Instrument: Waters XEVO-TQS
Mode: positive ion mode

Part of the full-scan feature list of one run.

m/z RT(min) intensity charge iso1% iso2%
119.958 13.89 8.7e5 - - -
279.138 13.89 7.6e5 - - -
492.979 13.89 6.3e5 - - -
314.021 13.89 5.9e5 - - -
180.762 13.89 5.7e5 - - -
432.815 13.89 5.5e5 - - -
500.660 13.89 5.0e5 - - -
161.753 13.89 4.2e5 - - -
369.962 13.89 3.4e5 - - -
191.003 13.94 1.0e6 - - -
120.086 13.94 9.3e5 - - -
492.851 13.94 5.9e5 - - -
508.021 13.94 5.5e5 - - -
148.760 13.99 1.3e6 - - -
167.257 13.99 1.1e6 - - -
466.225 13.99 6.0e5 - - -
490.163 13.99 4.9e5 - - -
414.829 13.99 4.8e5 - - -
507.957 13.99 3.5e5 - - -
466.097 14.04 1.1e6 - - -
139.671 14.04 9.6e5 - - -
422.958 14.04 6.3e5 - - -
161.881 14.04 4.7e5 - - -
421.614 14.10 1.9e6 - - -
166.617 14.10 1.7e6 - - -
166.553 14.10 9.8e5 - - -
139.735 14.10 8.6e5 - - -
466.161 14.10 6.7e5 - - -
119.574 14.10 5.8e5 - - -
435.183 14.10 5.6e5 - - -
430.062 14.10 5.5e5 - - -
166.489 14.10 4.7e5 - - -
190.555 14.10 4.1e5 - - -
449.072 14.10 3.9e5 - - -
166.937 14.15 1.3e6 - - -
395.308 14.15 1.2e6 - - -
429.742 14.15 9.5e5 - - -
429.870 14.15 8.4e5 - - -
118.421 14.15 8.0e5 - - -
506.164 14.15 5.9e5 - - -
437.039 14.15 5.5e5 - - -
396.076 14.15 5.0e5 - - -
230.878 14.20 2.1e6 - - -
490.291 14.20 9.8e5 - - -
140.247 14.20 6.4e5 - - -
507.573 14.20 4.5e5 - - -
421.422 14.26 9.4e5 - - -
120.214 14.26 7.9e5 - - -
492.659 14.26 6.6e5 - - -
149.016 14.31 1.5e6 - - -
167.129 14.31 9.9e5 - - -
385.899 14.31 6.4e5 - - -
150.104 14.31 5.4e5 - - -
422.766 14.31 4.8e5 - - -
229.022 14.31 4.5e5 - - -
520.118 14.31 4.0e5 - - -
231.327 14.36 6.4e5 - - -
436.847 14.36 6.0e5 - - -
150.040 14.36 4.2e5 - - -
231.134 14.41 1.6e6 - - -
422.830 14.41 8.4e5 - - -
465.905 14.41 8.3e5 - - -
466.033 14.41 7.6e5 - - -
505.652 14.41 4.0e5 - - -
139.799 14.47 9.8e5 - - -
149.272 14.47 7.8e5 - - -
278.882 14.47 7.3e5 - - -
230.814 14.52 1.7e6 - - -
190.683 14.52 1.2e6 - - -
119.638 14.52 4.5e5 - - -
140.055 14.57 1.3e6 - - -
178.842 14.57 9.5e5 - - -
492.787 14.57 6.6e5 - - -
493.299 14.57 4.4e5 - - -
166.745 14.63 1.4e6 - - -
505.844 14.63 1.1e6 - - -
119.702 14.63 8.1e5 - - -
119.894 14.63 7.1e5 - - -
422.190 14.68 2.4e6 - - -
148.504 14.68 7.3e5 - - -
180.570 14.68 6.0e5 - - -
180.826 14.73 1.2e6 - - -
180.762 14.73 1.1e6 - - -
161.689 14.73 6.0e5 - - -
394.988 14.84 1.6e6 - - -
394.924 14.84 1.4e6 - - -
531.895 14.89 4.3e6 - - -
421.742 14.89 2.1e6 - - -
250.720 14.94 2.6e6 - - -
252.704 14.94 2.3e6 - - -
148.824 14.94 1.9e6 - - -
351.016 14.94 1.8e6 - - -
421.998 14.94 1.7e6 - - -
421.934 14.94 1.5e6 - - -
422.382 14.94 1.3e6 - - -
493.363 14.94 1.2e6 - - -
422.062 14.99 2.3e6 - - -
422.126 14.99 1.9e6 - - -
421.870 14.99 1.4e6 - - -
252.960 15.05 2.8e6 - - -
148.888 15.05 2.0e6 - - -
253.088 15.05 1.8e6 - - -
167.001 15.05 1.7e6 - - -
421.806 15.05 1.6e6 - - -
279.074 15.05 1.4e6 - - -
390.827 15.10 5.8e6 - - -
391.339 15.10 5.2e6 - - -
391.403 15.10 4.7e6 - - -
267.425 15.10 3.3e6 - - -
250.976 15.10 2.8e6 - - -
117.525 15.10 2.4e6 - - -
391.979 15.10 1.7e6 - - -
252.320 15.10 1.3e6 - - -
178.778 15.15 5.3e6 - - -
269.986 15.15 4.1e6 - - -
269.666 15.15 3.7e6 - - -
250.528 15.15 3.6e6 - - -
161.561 15.15 3.1e6 - - -
252.832 15.15 2.9e6 - - -
250.400 15.15 2.3e6 - - -
267.361 15.15 2.2e6 - - -
341.863 15.15 2.1e6 - - -
202.140 15.15 1.6e6 - - -
339.303 15.15 1.5e6 - - -
304.740 15.20 5.9e6 - - -
178.970 15.20 5.9e6 - - -
304.676 15.20 5.7e6 - - -
268.001 15.20 5.6e6 - - -
178.586 15.20 5.5e6 - - -
269.858 15.20 5.4e6 - - -
178.906 15.20 5.4e6 - - -
304.804 15.20 5.0e6 - - -
178.650 15.20 5.0e6 - - -
305.444 15.20 4.7e6 - - -
334.503 15.20 4.6e6 - - -
267.681 15.20 4.6e6 - - -
305.508 15.20 4.4e6 - - -
358.441 15.20 4.3e6 - - -
270.050 15.20 4.2e6 - - -
269.538 15.20 4.0e6 - - -
179.162 15.20 4.0e6 - - -
250.848 15.20 3.8e6 - - -
267.617 15.20 3.7e6 - - -
181.146 15.20 3.7e6 - - -
334.567 15.20 3.6e6 - - -
338.279 15.20 3.4e6 - - -
268.193 15.20 3.4e6 - - -
161.625 15.20 3.2e6 - - -
162.137 15.20 3.2e6 - - -
250.784 15.20 3.2e6 - - -
358.185 15.20 3.1e6 - - -
358.377 15.20 3.1e6 - - -
252.576 15.20 2.9e6 - - -
252.640 15.20 2.9e6 - - -
250.464 15.20 2.4e6 - - -
251.040 15.20 2.3e6 - - -
338.535 15.20 1.9e6 - - -
357.801 15.20 1.6e6 - - -
395.180 15.20 1.4e6 - - -
147.096 15.20 1.4e6 - - -
180.506 15.20 1.3e6 - - -
345.832 15.20 1.2e6 - - -
179.098 15.26 5.7e6 - - -
362.473 15.26 5.6e6 - - -
361.897 15.26 5.6e6 - - -
361.961 15.26 5.5e6 - - -
178.842 15.26 5.1e6 - - -
179.226 15.26 4.5e6 - - -
267.745 15.26 4.4e6 - - -
178.522 15.26 4.4e6 - - -
268.129 15.26 4.4e6 - - -
267.489 15.26 4.3e6 - - -
180.762 15.26 4.2e6 - - -
362.537 15.26 4.0e6 - - -
118.357 15.26 4.0e6 - - -
162.009 15.26 3.9e6 - - -
161.817 15.26 3.9e6 - - -
252.768 15.26 3.5e6 - - -
179.290 15.26 3.1e6 - - -
180.634 15.26 2.6e6 - - -
268.257 15.26 2.5e6 - - -
163.865 15.26 2.4e6 - - -
181.275 15.26 2.1e6 - - -
339.815 15.26 2.0e6 - - -
164.057 15.26 2.0e6 - - -
250.592 15.26 1.9e6 - - -
339.175 15.26 1.9e6 - - -
339.239 15.26 1.7e6 - - -
341.479 15.26 1.6e6 - - -
250.336 15.26 1.5e6 - - -
163.545 15.26 1.3e6 - - -
178.714 15.31 5.9e6 - - -
161.881 15.31 5.2e6 - - -
161.689 15.31 5.0e6 - - -
267.873 15.31 4.6e6 - - -
161.945 15.31 4.4e6 - - -
162.073 15.31 4.3e6 - - -
269.794 15.31 3.7e6 - - -
180.826 15.31 3.7e6 - - -
180.698 15.31 3.6e6 - - -
144.792 15.31 3.2e6 - - -
162.201 15.31 2.9e6 - - -
163.609 15.31 2.7e6 - - -
161.497 15.31 2.6e6 - - -
145.112 15.31 2.6e6 - - -
251.104 15.31 2.5e6 - - -
388.267 15.31 2.4e6 - - -
339.111 15.31 2.3e6 - - -
252.384 15.31 2.3e6 - - -
387.883 15.31 2.3e6 - - -
253.024 15.31 2.2e6 - - -
162.265 15.31 2.1e6 - - -
345.896 15.31 2.1e6 - - -
178.458 15.31 1.9e6 - - -
388.395 15.31 1.7e6 - - -
252.448 15.31 1.7e6 - - -
357.929 15.31 1.7e6 - - -
339.943 15.31 1.6e6 - - -
339.751 15.31 1.3e6 - - -
147.032 15.31 1.3e6 - - -
167.129 15.31 1.3e6 - - -
722.118 15.36 5.7e6 - - -
720.710 15.36 5.7e6 - - -
721.734 15.36 5.4e6 - - -
458.609 15.36 5.1e6 - - -
457.777 15.36 5.0e6 - - -
459.249 15.36 4.8e6 - - -
267.937 15.36 4.6e6 - - -
663.361 15.36 4.2e6 - - -
458.865 15.36 3.8e6 - - -
459.185 15.36 3.8e6 - - -
663.169 15.36 3.7e6 - - -
459.313 15.36 3.7e6 - - -
458.737 15.36 3.6e6 - - -
459.505 15.36 3.5e6 - - -
459.057 15.36 3.2e6 - - -
459.377 15.36 2.8e6 - - -
458.929 15.36 2.8e6 - - -
459.121 15.36 2.7e6 - - -
144.600 15.36 2.5e6 - - -
163.673 15.36 2.3e6 - - -
388.075 15.36 2.2e6 - - -
144.728 15.36 2.2e6 - - -
339.623 15.36 2.1e6 - - -
191.835 15.36 1.9e6 - - -
338.983 15.36 1.6e6 - - -
339.047 15.36 1.6e6 - - -
486.003 15.42 5.8e6 - - -
338.215 15.42 5.3e6 - - -
337.895 15.42 5.0e6 - - -
486.131 15.42 4.9e6 - - -
338.023 15.42 4.9e6 - - -
486.259 15.42 4.6e6 - - -
338.151 15.42 4.3e6 - - -
269.474 15.42 3.9e6 - - -
337.767 15.42 3.9e6 - - -
338.407 15.42 3.9e6 - - -
337.831 15.42 3.7e6 - - -
486.579 15.42 3.1e6 - - -
797.196 15.42 2.7e6 - - -
337.703 15.42 2.6e6 - - -
339.367 15.42 2.1e6 - - -
163.801 15.42 2.1e6 - - -
314.149 15.42 2.1e6 - - -
458.801 15.42 2.1e6 - - -
486.899 15.42 2.0e6 - - -
178.202 15.42 2.0e6 - - -
487.411 15.42 1.9e6 - - -
341.799 15.42 1.7e6 - - -
272.034 15.42 1.4e6 - - -
336.807 15.42 1.2e6 - - -
486.195 15.47 5.8e6 - - -
486.323 15.47 5.4e6 - - -
486.067 15.47 5.2e6 - - -
486.451 15.47 4.8e6 - - -
486.387 15.47 4.4e6 - - -
337.959 15.47 4.1e6 - - -
486.515 15.47 4.1e6 - - -
485.875 15.47 3.8e6 - - -
514.997 15.47 3.7e6 - - -
485.939 15.47 3.6e6 - - -
486.643 15.47 3.2e6 - - -
485.811 15.47 2.9e6 - - -
270.178 15.47 2.9e6 - - -
338.471 15.47 2.8e6 - - -
341.927 15.47 2.4e6 - - -
797.260 15.47 2.2e6 - - -
145.176 15.47 2.2e6 - - -
339.495 15.47 1.9e6 - - -
782.219 15.47 1.7e6 - - -
486.707 15.47 1.7e6 - - -
251.168 15.47 1.4e6 - - -
514.421 15.52 5.9e6 - - -
513.909 15.52 5.6e6 - - -
513.845 15.52 5.2e6 - - -
514.613 15.52 4.1e6 - - -
515.189 15.52 3.5e6 - - -
513.781 15.52 3.3e6 - - -
515.509 15.52 3.2e6 - - -
514.933 15.52 3.0e6 - - -
514.677 15.52 2.9e6 - - -
515.253 15.52 2.7e6 - - -
515.125 15.52 2.6e6 - - -
252.512 15.52 2.5e6 - - -
144.920 15.52 2.5e6 - - -
514.869 15.52 2.2e6 - - -
796.364 15.52 1.9e6 - - -
782.283 15.52 1.8e6 - - -
341.415 15.52 1.8e6 - - -
796.428 15.52 1.8e6 - - -
428.526 15.52 1.8e6 - - -
422.126 15.52 1.4e6 - - -
514.549 15.57 5.1e6 - - -
269.922 15.57 4.4e6 - - -
269.730 15.57 4.1e6 - - -
515.381 15.57 3.1e6 - - -
313.893 15.57 2.3e6 - - -
515.573 15.57 2.1e6 - - -
368.362 15.57 2.0e6 - - -
269.346 15.57 2.0e6 - - -
368.233 15.57 1.9e6 - - -
796.108 15.57 1.7e6 - - -
797.068 15.57 1.7e6 - - -
394.732 15.57 1.6e6 - - -
163.993 15.57 1.6e6 - - -
366.953 15.57 1.5e6 - - -
339.559 15.57 1.4e6 - - -
338.343 15.63 3.6e6 - - -
270.114 15.63 3.3e6 - - -
313.765 15.63 2.7e6 - - -
514.741 15.63 2.5e6 - - -
341.543 15.63 2.0e6 - - -
422.254 15.63 1.7e6 - - -
313.573 15.63 1.7e6 - - -
314.085 15.63 1.7e6 - - -
339.687 15.63 1.6e6 - - -
343.656 15.63 1.5e6 - - -
267.809 15.68 5.7e6 - - -
267.553 15.68 4.5e6 - - -
356.585 15.68 2.5e6 - - -
368.105 15.68 1.9e6 - - -
422.062 15.68 1.9e6 - - -
311.653 15.68 1.8e6 - - -
123.990 15.68 1.5e6 - - -
428.654 15.68 1.4e6 - - -
271.778 15.68 1.1e6 - - -
313.701 15.73 3.2e6 - - -
358.313 15.73 2.6e6 - - -
356.777 15.73 2.2e6 - - -
163.929 15.73 2.1e6 - - -
340.007 15.73 1.9e6 - - -
341.671 15.73 1.8e6 - - -
358.569 15.79 4.4e6 - - -
269.602 15.79 3.6e6 - - -
269.410 15.79 2.7e6 - - -
356.713 15.79 2.5e6 - - -
341.607 15.79 2.0e6 - - -
781.899 15.79 1.8e6 - - -
339.879 15.79 1.8e6 - - -
356.457 15.79 1.8e6 - - -
270.242 15.79 1.7e6 - - -
430.510 15.79 1.7e6 - - -
341.991 15.79 1.6e6 - - -
366.761 15.79 1.5e6 - - -
341.735 15.79 1.5e6 - - -
305.252 15.79 1.4e6 - - -
356.969 15.84 2.5e6 - - -
356.841 15.84 1.9e6 - - -
313.509 15.84 1.8e6 - - -
367.145 15.89 1.3e6 - - -
356.393 15.94 2.2e6 - - -
421.870 15.94 1.1e6 - - -
315.877 15.94 9.8e5 - - -
356.521 16.00 2.2e6 - - -
353.896 16.00 1.1e6 - - -
794.380 16.15 1.7e6 - - -
796.300 16.31 5.7e6 - - -
796.428 16.31 5.2e6 - - -
358.825 16.31 5.1e6 - - -
796.556 16.31 4.6e6 - - -
796.108 16.31 4.4e6 - - -
796.620 16.31 4.2e6 - - -
796.492 16.31 4.1e6 - - -
796.684 16.31 4.0e6 - - -
795.980 16.31 4.0e6 - - -
550.328 16.31 3.6e6 - - -
823.310 16.31 3.6e6 - - -
796.044 16.31 3.2e6 - - -
823.118 16.31 3.1e6 - - -
823.374 16.31 2.9e6 - - -
797.260 16.31 2.4e6 - - -
810.189 16.37 5.9e6 - - -
810.253 16.37 5.6e6 - - -
810.381 16.37 5.4e6 - - -
810.125 16.37 5.4e6 - - -
796.172 16.37 5.3e6 - - -
822.222 16.37 5.3e6 - - -
822.286 16.37 5.3e6 - - -
796.236 16.37 5.2e6 - - -
796.364 16.37 4.9e6 - - -
